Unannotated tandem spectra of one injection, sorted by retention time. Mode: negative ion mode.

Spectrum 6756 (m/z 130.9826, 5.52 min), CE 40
mass | RelativeIntensity
102.9874 | 100.0
115.9190 | 37.6

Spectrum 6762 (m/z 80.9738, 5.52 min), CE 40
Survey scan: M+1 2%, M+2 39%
mass | RelativeIntensity
66.7413 | 100.0

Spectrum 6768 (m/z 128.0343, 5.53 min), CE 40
mass | RelativeIntensity
61.9871 | 13.4
89.2231 | 11.0
128.0345 | 100.0

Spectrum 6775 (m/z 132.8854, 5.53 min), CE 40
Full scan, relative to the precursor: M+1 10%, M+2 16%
mass | RelativeIntensity
92.0244 | 3.3
115.9204 | 1.6
132.8859 | 100.0

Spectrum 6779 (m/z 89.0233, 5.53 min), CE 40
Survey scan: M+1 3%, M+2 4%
mass | RelativeIntensity
71.0126 | 2.5
87.0080 | 1.9
89.0233 | 100.0

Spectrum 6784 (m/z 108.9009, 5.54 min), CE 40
mass | RelativeIntensity
89.5381 | 47.4
108.9008 | 100.0

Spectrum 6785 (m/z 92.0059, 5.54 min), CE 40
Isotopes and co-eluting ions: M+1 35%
mass | RelativeIntensity
58.1608 | 100.0
80.0922 | 92.2
82.9571 | 90.0

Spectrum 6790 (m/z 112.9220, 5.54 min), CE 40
mass | RelativeIntensity
89.1738 | 6.2
102.9882 | 11.6
110.6614 | 6.0
112.9220 | 100.0

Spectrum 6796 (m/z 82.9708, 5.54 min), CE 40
mass | RelativeIntensity
50.1994 | 83.3
52.7219 | 95.0
55.8461 | 92.7
55.8523 | 87.5
59.2685 | 86.9
60.7841 | 97.1
67.5480 | 89.2
74.0370 | 87.2
77.5791 | 97.2
80.1167 | 100.0

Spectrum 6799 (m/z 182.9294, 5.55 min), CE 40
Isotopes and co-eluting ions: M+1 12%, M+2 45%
mass | RelativeIntensity
61.9872 | 100.0
182.9293 | 51.6

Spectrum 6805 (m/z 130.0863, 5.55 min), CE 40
mass | RelativeIntensity
55.0288 | 7.2
61.9874 | 8.8
86.9932 | 8.2
102.9879 | 49.0
130.0863 | 100.0

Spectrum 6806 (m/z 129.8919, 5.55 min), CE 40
mass | RelativeIntensity
61.9871 | 5.0
88.0388 | 6.7
102.9871 | 28.6
129.8917 | 100.0

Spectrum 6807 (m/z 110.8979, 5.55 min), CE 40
mass | RelativeIntensity
81.8097 | 68.9
110.8976 | 100.0

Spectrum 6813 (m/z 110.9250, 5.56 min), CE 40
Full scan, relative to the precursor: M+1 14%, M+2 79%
mass | RelativeIntensity
68.9945 | 7.0
80.0617 | 4.2
110.9250 | 100.0

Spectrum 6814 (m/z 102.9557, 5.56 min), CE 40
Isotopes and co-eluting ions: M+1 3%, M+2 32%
mass | RelativeIntensity
52.2094 | 54.2
54.2354 | 44.9
56.9019 | 43.2
74.9922 | 63.5
92.9595 | 100.0

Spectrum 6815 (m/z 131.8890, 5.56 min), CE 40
mass | RelativeIntensity
115.9206 | 8.9
131.8891 | 100.0

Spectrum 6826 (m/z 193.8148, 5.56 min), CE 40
mass | RelativeIntensity
61.9873 | 7.4
158.8461 | 10.2
160.8413 | 100.0
164.9641 | 2.7
193.8155 | 4.0

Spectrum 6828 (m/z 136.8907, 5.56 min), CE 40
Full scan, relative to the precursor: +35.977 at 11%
mass | RelativeIntensity
61.9872 | 5.1
94.9300 | 27.6
110.9249 | 100.0
136.8909 | 20.7

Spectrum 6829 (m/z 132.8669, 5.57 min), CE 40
mass | RelativeIntensity
84.0823 | 5.0
92.0245 | 10.6
99.9251 | 8.1
104.9845 | 4.6
107.0358 | 6.4
115.9199 | 6.8
132.8660 | 100.0

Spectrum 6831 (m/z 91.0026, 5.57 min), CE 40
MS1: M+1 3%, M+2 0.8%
mass | RelativeIntensity
73.1466 | 100.0
74.4545 | 89.9

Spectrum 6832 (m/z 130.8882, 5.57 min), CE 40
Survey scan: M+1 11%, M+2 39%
mass | RelativeIntensity
102.9876 | 2.2
115.9190 | 0.8
130.8883 | 100.0

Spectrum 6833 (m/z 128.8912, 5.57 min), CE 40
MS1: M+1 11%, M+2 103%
mass | RelativeIntensity
81.9905 | 0.6
85.0276 | 0.8
102.9877 | 1.4
128.8912 | 100.0

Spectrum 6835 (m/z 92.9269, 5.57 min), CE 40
mass | RelativeIntensity
92.9269 | 100.0

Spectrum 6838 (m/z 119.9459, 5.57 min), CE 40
mass | RelativeIntensity
61.9873 | 100.0
76.9637 | 9.3
92.9588 | 58.4
101.2572 | 4.8

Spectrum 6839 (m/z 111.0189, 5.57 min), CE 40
mass | RelativeIntensity
58.5086 | 13.4
95.7136 | 16.2
111.0191 | 100.0

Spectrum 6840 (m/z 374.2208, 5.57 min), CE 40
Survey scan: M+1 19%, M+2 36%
mass | RelativeIntensity
54.8556 | 69.2
303.1079 | 100.0
374.2165 | 85.2

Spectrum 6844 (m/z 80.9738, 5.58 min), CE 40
mass | RelativeIntensity
80.9157 | 100.0

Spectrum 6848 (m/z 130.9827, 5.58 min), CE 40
mass | RelativeIntensity
87.9451 | 25.5
97.9639 | 24.8
102.9874 | 100.0
103.0343 | 28.4
115.9194 | 45.7

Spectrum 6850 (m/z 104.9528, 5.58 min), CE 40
mass | RelativeIntensity
76.9641 | 49.6
79.0586 | 25.2
92.9586 | 100.0

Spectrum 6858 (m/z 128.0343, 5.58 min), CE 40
mass | RelativeIntensity
50.0794 | 14.9
61.9873 | 16.7
90.8779 | 14.8
128.0343 | 100.0

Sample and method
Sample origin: Homo sapiens
Acquired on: Thermo Q Exactive HF-X Orbitrap
Material: gastric cancer cells
Method: negative ion mode
Genotype: ESRP1 knockdown (shRNA)
Strain: SNU-668 Erastin-resistant
This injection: treatment: Knockout; chromatography: Reversed phase; ACQUITY UPLC HSS T3 (100 x 2.1 mm, 1.8 µm)
Project: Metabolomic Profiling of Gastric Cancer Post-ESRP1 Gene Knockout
